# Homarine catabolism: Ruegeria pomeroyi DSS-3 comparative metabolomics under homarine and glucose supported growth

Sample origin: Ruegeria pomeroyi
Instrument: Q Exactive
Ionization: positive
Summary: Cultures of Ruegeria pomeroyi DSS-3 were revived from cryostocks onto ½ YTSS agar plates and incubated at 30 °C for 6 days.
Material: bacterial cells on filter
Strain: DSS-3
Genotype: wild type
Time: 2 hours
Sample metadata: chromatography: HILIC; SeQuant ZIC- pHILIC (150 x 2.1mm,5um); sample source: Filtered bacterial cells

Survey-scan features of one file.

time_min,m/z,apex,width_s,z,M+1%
5.98,142.0776,4.4e6,19,-,-
6.01,142.0713,5.6e5,21,-,-
6.01,118.0654,3.1e5,64,-,-
6.01,95.0245,1.9e5,318,-,-
6.02,178.1227,2.6e5,315,-,-
6.04,138.0551,1.9e6,26,1,11
6.05,141.0738,1.2e8,26,-,-
6.05,142.0800,3.5e7,19,1,8
6.05,199.1270,3.6e6,22,-,-
6.05,97.0845,1.1e6,16,1,7
6.05,200.1338,9.8e5,22,-,-
6.05,143.0783,7.3e5,25,-,-
6.05,140.0678,5.2e5,26,-,-
6.10,98.0908,3.4e5,27,-,-
6.21,98.0718,3.1e5,4,-,-
6.21,112.0874,2.2e5,4,-,-
6.26,86.0607,2.4e5,91,-,-
6.34,61.0404,6.0e5,17,-,-
6.47,161.0922,4.2e5,52,-,-
6.47,114.0917,2.0e5,36,-,-
6.48,118.0655,2.2e5,4,-,-
6.73,137.0459,4.8e5,24,1,6
6.90,162.0762,1.4e6,19,1,7
6.96,86.0607,2.7e5,44,-,-
6.99,90.0919,1.1e6,15,1,5
7.09,132.1020,1.6e6,16,1,7
7.21,197.1224,1.1e6,28,1,11
7.21,196.1161,2.1e5,28,-,-
7.23,138.0883,2.6e5,22,-,-
7.27,107.0721,2.7e5,9,-,-
7.27,118.0519,2.5e5,6,-,-
7.29,85.1328,4.1e7,17,1,2
7.29,153.0772,4.6e6,16,1,6
7.29,68.1302,8.9e5,17,1,3
7.29,150.0584,2.1e5,16,-,-
7.30,66.1161,2.1e6,17,1,3
7.30,169.2572,1.1e6,12,1,6
7.30,136.0507,1.1e6,17,1,6
7.30,164.0567,5.6e5,16,1,8
7.30,84.1266,3.1e5,14,-,-
7.32,186.0387,2.4e5,15,-,-
7.33,234.0771,5.6e5,183,-,-
7.35,87.0940,5.1e5,7,-,-
7.39,112.0509,6.8e5,10,1,5
7.39,144.9822,6.6e5,267,-,-
7.39,123.1000,1.9e5,74,-,-
7.41,117.0486,2.0e7,15,1,2
7.41,233.0895,1.5e6,11,1,5
7.41,62.0608,2.5e5,83,-,-
7.41,139.0304,2.2e5,12,-,-
7.42,116.0516,4.8e5,15,-,-
7.44,86.0970,4.1e5,12,-,-
7.44,86.0606,3.5e5,28,-,-
7.49,133.0991,2.0e6,16,1,7
7.49,87.0941,6.8e5,10,1,9
7.49,106.0867,2.3e5,39,-,-
7.50,171.1129,1.6e6,200,-,-
7.54,190.1075,1.1e6,76,1,11
7.54,146.9804,3.1e5,218,-,-
7.58,73.0768,2.0e5,4,-,-
7.61,181.0115,6.1e7,17,1,3
7.61,180.0083,1.2e6,14,-,-
7.63,136.1122,3.2e5,264,-,-
7.64,118.0655,3.4e5,75,-,-
7.69,92.0375,7.9e5,214,-,-
7.69,114.0917,2.5e5,66,-,-
7.71,139.0503,7.0e5,16,1,8
7.72,205.0974,2.2e5,24,1,13
7.75,141.1135,2.8e5,117,1,9
7.77,124.1003,4.3e7,17,-,-
7.77,123.1032,4.3e5,15,-,-
7.77,126.1046,1.9e5,14,-,-
7.78,118.0865,9.9e6,25,1,5
7.78,182.1533,2.4e5,18,-,-
7.80,123.0970,1.1e6,17,-,-
7.80,188.0708,2.1e5,24,-,-
7.83,208.1161,1.9e5,23,1,14
7.83,191.0896,1.7e5,24,-,-
7.85,137.0459,6.7e5,18,1,6
7.87,269.0882,2.0e5,17,1,11
7.88,118.1229,9.6e5,26,-,-
7.98,118.0655,3.4e5,18,-,-
7.99,123.0406,2.1e5,67,-,-
8.07,118.0655,3.2e5,11,-,-
8.09,139.1428,5.7e5,18,1,7
8.16,114.0917,2.2e5,29,-,-
8.22,98.0718,5.9e5,4,-,-
8.22,73.0768,5.4e5,4,-,-
8.22,101.0714,4.4e5,4,-,-
8.22,112.0873,3.0e5,4,-,-
8.22,97.0766,2.6e5,4,-,-
8.22,123.0406,2.4e5,23,-,-
8.22,140.0819,2.1e5,4,-,-
8.22,137.0823,1.8e5,8,-,-
8.22,122.0716,1.8e5,4,-,-
8.22,87.0923,1.7e5,4,-,-
8.25,104.0710,5.2e6,43,-,-
8.29,86.0607,4.2e5,50,1,5
8.29,62.0608,2.5e5,52,-,-
8.29,134.0813,2.4e5,21,1,7
8.31,105.0744,2.4e5,38,-,-
8.36,118.0655,2.6e5,5,-,-
8.54,112.0509,8.7e5,17,1,4
8.55,244.0930,4.6e5,16,1,13
8.63,72.0815,3.7e5,36,-,-
8.68,177.0362,1.1e6,13,1,5
8.68,193.0102,3.0e5,14,-,-
8.69,258.1176,2.0e5,13,1,11
8.71,338.3418,5.4e5,96,-,-
8.71,331.0830,2.3e5,9,1,10
8.71,114.0917,2.1e5,25,-,-
8.73,276.1959,7.7e5,411,-,-
8.74,155.0541,2.7e7,14,1,5
8.74,126.1367,1.2e6,22,1,6
8.74,152.0568,9.4e5,14,1,8
8.74,138.0277,2.8e5,14,-,-
8.76,80.1317,4.1e5,22,1,7
8.76,194.0847,3.8e5,68,-,-
8.76,156.0515,3.3e5,13,1,6
8.79,261.1446,3.2e6,23,1,11
8.79,295.1289,7.4e5,21,1,17
8.79,213.0986,5.0e5,85,-,-
8.79,118.0655,3.4e5,35,1,11
8.85,212.0952,7.0e6,86,-,-
9.04,122.0814,1.1e6,7,1,5
9.05,114.0917,2.0e5,52,-,-
9.09,122.0814,1.1e6,7,1,5
9.15,98.0718,4.0e5,4,-,-
9.15,97.0766,3.7e5,4,-,-
9.15,141.0739,3.3e5,4,-,-
9.15,73.0768,3.1e5,4,-,-
9.15,112.0873,2.9e5,4,-,-
9.15,101.0714,2.5e5,4,-,-
9.15,87.0923,1.9e5,5,-,-
9.15,122.0716,1.7e5,4,-,-
9.24,130.1592,5.9e5,36,-,-
9.29,550.0634,3.3e5,37,-,-
9.31,662.0610,1.7e5,43,-,-
9.32,336.0532,4.2e5,47,-,-
9.32,118.0654,2.9e5,57,-,-
9.34,442.0598,2.2e5,45,-,-
9.35,446.0538,7.4e5,44,-,-
9.35,497.0601,4.9e5,44,-,-
9.35,448.0509,4.6e5,44,-,-
9.35,342.0444,3.0e5,48,-,-
9.35,70.0659,3.0e5,16,-,-
9.37,179.0406,5.9e5,48,-,-
9.37,88.1127,2.5e5,11,-,-
9.37,419.5521,2.2e5,34,-,-
9.37,283.0499,2.0e5,44,-,-
9.39,116.0709,2.9e6,14,1,6
9.39,418.5535,2.0e5,33,-,-
9.40,501.0541,4.5e5,45,-,-
9.40,445.0551,2.1e5,37,-,-
9.42,123.1148,3.3e6,13,1,6
9.42,122.1085,7.9e5,10,-,-
9.42,716.0617,5.3e5,44,-,-
9.42,391.0534,2.9e5,41,-,-
9.42,121.1023,2.0e5,13,-,-
9.43,711.0702,5.7e6,47,1,13
9.43,552.0604,8.6e5,36,-,-
9.43,182.0813,3.5e5,22,-,-
9.43,607.0605,3.3e5,36,-,-
9.43,77.1098,2.4e5,14,-,-
9.43,718.0590,2.4e5,43,-,-
9.43,874.0741,2.1e5,38,-,-
9.43,875.0726,2.0e5,29,-,-
9.45,719.0583,1.3e6,46,-,-
9.45,551.0620,5.8e5,37,-,-
9.45,721.0553,4.3e5,46,-,-
9.45,710.0714,3.7e5,39,-,-
9.45,393.0504,3.0e5,43,-,-
9.45,284.0989,2.9e5,15,-,-
9.45,873.0755,2.1e5,29,-,-
9.45,152.0568,2.0e5,16,1,9
9.45,872.0771,1.9e5,34,-,-
9.46,340.0473,7.4e5,47,-,-
9.48,495.0631,1.8e5,38,-,-
9.49,338.0502,8.8e5,47,-,-
9.49,554.0574,7.0e5,38,-,-
9.49,499.0571,6.2e5,43,-,-
9.49,177.0436,5.8e5,46,-,-
9.49,285.0469,3.0e5,43,-,-
9.49,279.1009,3.0e5,14,1,12
9.49,609.0575,1.9e5,37,-,-
9.49,287.0440,1.9e5,44,-,-
9.49,604.0650,1.7e5,32,-,-
9.51,713.0673,6.8e6,46,1,12
9.51,717.0613,3.0e6,47,-,-
9.51,709.0733,2.8e6,46,-,-
9.51,553.0590,8.6e5,36,-,-
9.51,161.0922,7.1e5,17,-,-
9.51,707.0763,6.7e5,47,-,-
9.51,444.0568,6.0e5,47,-,-
9.51,660.0640,2.3e5,43,-,-
9.51,181.0376,2.0e5,47,-,-
9.51,608.0592,1.8e5,36,-,-
9.52,555.0560,4.5e5,37,-,-
9.52,74.0971,4.1e5,5,-,-
9.54,605.0634,3.6e5,37,-,-
